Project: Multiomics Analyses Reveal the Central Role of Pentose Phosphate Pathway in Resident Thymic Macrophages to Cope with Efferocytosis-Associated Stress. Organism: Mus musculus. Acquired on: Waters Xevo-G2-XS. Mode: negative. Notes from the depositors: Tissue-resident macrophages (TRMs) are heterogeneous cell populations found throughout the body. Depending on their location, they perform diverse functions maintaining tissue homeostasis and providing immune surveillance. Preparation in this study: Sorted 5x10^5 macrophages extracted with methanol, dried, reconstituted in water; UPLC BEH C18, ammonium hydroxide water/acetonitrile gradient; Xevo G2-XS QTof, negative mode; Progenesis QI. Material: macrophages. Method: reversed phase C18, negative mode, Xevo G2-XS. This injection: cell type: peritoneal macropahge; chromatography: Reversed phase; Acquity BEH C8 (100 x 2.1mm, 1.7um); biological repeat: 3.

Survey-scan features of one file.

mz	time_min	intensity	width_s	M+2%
194.962	0.32	1.6e3	14	-
154.960	0.57	5.9e3	11	-
254.918	0.57	1.5e3	6	-
172.961	0.60	6.8e3	8	-
250.947	0.60	2.1e3	7	-
178.843	0.62	3.0e3	7	-
232.935	0.62	2.3e3	7	-
194.907	0.65	3.1e4	10	-
191.021	0.67	3.2e4	5	-
386.032	0.73	1.3e4	5	-
291.083	0.75	1.9e5	3	-
612.796	0.87	2.2e5	6	-
824.724	0.87	1.7e5	5	-
930.687	0.87	1.4e5	5	-
400.867	0.88	5.0e5	6	-
334.896	0.88	2.6e5	7	-
162.961	0.88	2.1e5	7	-
440.860	0.88	1.7e5	7	-
228.932	0.88	1.6e5	7	-
268.924	0.88	1.6e5	7	-
546.824	0.88	1.3e5	5	-
506.832	0.88	9.5e4	5	-
367.882	0.88	5.5e4	5	-
480.853	0.88	5.1e4	5	-
194.952	1.03	2.0e3	17	-
254.920	1.05	1.6e3	20	-
95.980	1.36	1.7e3	63	-
254.919	1.38	1.6e3	34	-
154.959	1.40	6.0e3	145	-
172.960	1.41	6.4e3	168	-
267.073	1.47	7.9e3	3	-
99.926	1.47	1.4e3	33	-
195.906	1.53	2.4e3	61	-
232.935	1.53	2.3e3	85	-
272.883	1.55	1.3e3	23	-
196.905	1.63	1.2e3	8	-
96.977	1.69	1.6e3	61	-
254.917	1.69	1.4e3	15	-
194.952	1.75	1.5e3	18	-
177.903	1.83	2.1e3	60	-
250.947	1.86	2.4e3	85	-
259.118	2.08	3.0e3	5	-
204.123	2.19	1.6e4	5	-
317.160	2.19	2.9e3	5	-
95.980	2.19	1.8e3	17	-
177.055	2.26	3.5e3	4	-
99.926	2.29	1.8e3	15	-
180.840	2.36	2.1e3	90	-
177.056	2.39	2.3e4	4	-
151.040	2.43	2.2e3	5	-
177.903	2.44	2.9e3	54	-
360.238	2.54	1.5e4	5	-
194.906	2.71	2.4e4	60	-
116.929	2.71	1.4e4	71	-
195.906	2.72	3.3e3	53	-
180.839	2.74	2.6e3	28	-
171.139	2.86	2.3e3	8	-
95.980	2.86	2.2e3	13	-
171.138	3.04	1.1e5	5	-
178.842	3.19	7.0e3	119	-
311.222	3.19	3.4e3	6	-
180.839	3.19	2.6e3	14	-
95.980	3.19	2.1e3	12	-
185.154	3.20	1.7e4	4	-
176.843	3.20	3.8e3	14	-
149.994	3.24	2.6e3	10	-
159.085	3.32	2.0e6	4	-
94.981	3.32	8.1e4	91	-
199.170	3.35	2.0e5	4	-
269.211	3.42	5.0e3	14	-
390.237	3.44	3.2e4	3	-
213.186	3.52	1.9e4	7	-
227.201	3.70	6.8e5	5	-
256.235	3.79	8.0e3	9	-
297.152	3.80	1.4e5	6	-
265.148	3.82	1.9e6	4	-
253.217	3.87	4.7e5	5	-
241.217	3.90	2.1e5	3	-
311.168	3.97	6.5e5	5	-
281.247	3.97	1.2e4	7	-
146.966	4.02	1.3e4	50	-
256.236	4.08	1.9e6	4	-
255.234	4.10	3.5e6	5	-
325.183	4.14	7.6e5	5	-
375.249	4.20	4.6e6	4	-
281.248	4.22	5.5e5	3	-
339.199	4.30	5.4e5	5	-
269.248	4.32	2.1e5	5	-
284.266	4.53	1.8e6	3	-
283.396	4.53	2.8e5	4	-
283.263	4.56	2.6e6	8	-
325.310	4.56	2.3e4	25	-
297.279	4.84	2.0e4	6	-
339.325	4.88	2.8e5	15	-
313.256	4.96	1.3e4	12	-
94.981	5.01	9.9e4	53	-
377.271	5.01	3.9e4	17	-
149.995	5.08	2.5e4	18	-
205.160	5.11	3.3e6	3	-
283.264	5.11	1.9e6	5	-
